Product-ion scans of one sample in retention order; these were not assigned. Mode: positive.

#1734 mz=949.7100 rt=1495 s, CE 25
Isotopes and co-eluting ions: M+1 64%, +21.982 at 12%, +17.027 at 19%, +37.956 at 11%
291.2306 100
277.2153 44
949.7090 42
641.4738 32
655.4886 14
347.2568 12
333.2406 8
305.2461 8
263.1997 3
292.2343 3
329.2473 3
165.1261 3
235.1697 2
303.0558 2
244.0245 2
315.2373 1
228.7950 1
161.9899 1
108.0304 1

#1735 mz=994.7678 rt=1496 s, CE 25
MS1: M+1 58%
291.2337 100
731.3473 36
125.1503 33
713.4707 33
440.0460 32
311.7116 30
150.9978 29
672.1860 29
129.9939 27
139.1539 26

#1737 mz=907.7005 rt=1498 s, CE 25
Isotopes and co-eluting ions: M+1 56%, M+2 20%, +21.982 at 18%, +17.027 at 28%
291.2306 100
263.1994 71
907.6990 58
599.4648 48
627.5112 26
347.2569 20
319.2252 14
627.4307 13
263.2362 5
137.0949 3
329.2461 2
109.1001 2
368.1615 2
581.0085 2
357.0984 2
337.2361 2
156.0412 2
301.2150 2
737.7925 2
695.2015 2
139.0157 2
428.4811 2
643.4600 2
137.1325 2
222.2085 2

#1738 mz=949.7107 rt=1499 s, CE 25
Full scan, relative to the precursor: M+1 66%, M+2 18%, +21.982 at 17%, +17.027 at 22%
291.2307 100
277.2151 46
949.7087 42
641.4751 34
347.2567 14
655.4895 13
333.2407 6
947.6559 5
305.2461 5
946.6685 4
329.2444 3
235.1709 3
263.1994 2
292.2297 2
461.9316 2
588.8992 2
120.0758 1
202.2178 1

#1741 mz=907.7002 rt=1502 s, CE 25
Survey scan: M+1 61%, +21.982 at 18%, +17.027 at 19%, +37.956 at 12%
291.2308 100
907.6984 53
263.1994 51
599.4653 43
347.2565 20
627.5098 19
319.2248 10
627.4293 7
655.4914 5
289.2141 4
165.1267 3
100.8553 3
235.1692 2
329.2451 2
301.2162 2
889.6855 2
408.4833 2
197.2495 2
502.2455 2
174.1234 1
377.3388 1
186.0740 1
365.2657 1
122.9789 1
240.0781 1
569.9745 1

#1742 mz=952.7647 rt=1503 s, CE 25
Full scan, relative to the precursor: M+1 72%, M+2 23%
291.2308 100
292.2339 34
907.6976 33
277.2155 28
950.7128 24
642.4780 19
599.4660 18
347.2565 15
263.1990 13
278.2181 13
641.4716 9
656.4939 9
655.4924 7
627.4368 5
348.2583 5
329.2474 4
293.2383 3
593.2707 3
657.4947 3
571.1751 3
235.0892 3
480.7088 3
214.8542 3
249.1496 3
103.9002 2
731.8742 2
206.0789 2
845.2637 2
200.9330 2

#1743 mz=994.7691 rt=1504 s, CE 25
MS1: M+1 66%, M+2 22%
992.5256 100
633.1734 97
784.5056 94
352.6993 93
152.9191 90
242.7909 85
618.0887 85
120.0358 83
590.6354 82
741.5552 81
300.7018 79

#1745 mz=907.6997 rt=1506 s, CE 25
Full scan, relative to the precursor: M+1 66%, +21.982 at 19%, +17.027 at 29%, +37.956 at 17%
291.2304 100
907.6959 48
599.4648 47
263.1992 35
347.2558 19
655.4881 11
627.5079 10
319.2246 7
289.2148 6
627.4397 4
905.2335 3
165.1262 3
100.8557 3
450.8073 2
178.1988 2
348.4200 2
154.0981 2
109.1002 2
503.0062 2
135.1163 2
735.2247 2
601.4752 2
598.3880 2
589.5739 2
112.9814 2

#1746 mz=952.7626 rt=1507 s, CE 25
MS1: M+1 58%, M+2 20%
291.2307 100
292.2341 24
907.6945 20
599.4629 13
625.4839 13
933.7173 12
347.2572 12
277.2155 12
934.7169 11
655.4878 10
642.4780 9
278.2213 9
263.1982 8
656.4989 8
950.7145 7
626.4827 7
627.5111 5
641.4715 4
174.0075 3
149.9098 3
168.9130 3
653.9880 3
668.5671 3
935.2667 3
764.4105 3
664.9232 2
100.0053 2
708.6091 2
251.0397 2
724.2297 2
130.9569 2
204.1126 2
609.7408 2
234.8287 2
189.8539 2

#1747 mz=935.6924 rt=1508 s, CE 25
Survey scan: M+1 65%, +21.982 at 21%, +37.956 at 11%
291.2309 100
625.4798 28
347.2566 19
292.2339 17
626.4825 13
655.4893 12
933.7135 12
263.1989 5
656.4922 5
348.2604 4
165.1271 3
627.4506 3
329.2465 3
235.1683 2
289.2156 2
261.2204 2
365.2671 2
121.1005 2
135.1158 2
293.2361 1

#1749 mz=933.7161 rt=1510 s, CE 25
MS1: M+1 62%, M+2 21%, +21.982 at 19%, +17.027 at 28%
291.2310 100
625.4800 39
933.7130 25
347.2570 18
655.4899 16
329.2467 3
165.1269 3
235.1682 2
121.1004 2
289.2151 2
931.6930 2
261.2188 1
135.1162 1
365.2667 1

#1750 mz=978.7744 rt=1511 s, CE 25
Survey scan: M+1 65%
291.2304 100
625.4801 49
933.7158 48
347.2563 21
655.4809 11
366.3623 4
110.0114 4
356.2342 4
126.8976 4
124.0140 4
145.9292 4
127.9434 4

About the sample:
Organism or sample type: Hevea pauciflora
Mass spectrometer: Thermo LTQ XL
Method: positive mode, reversed phase C18
Material: latex
Sample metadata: species: H. pauciflora; sample source: Latex
Study: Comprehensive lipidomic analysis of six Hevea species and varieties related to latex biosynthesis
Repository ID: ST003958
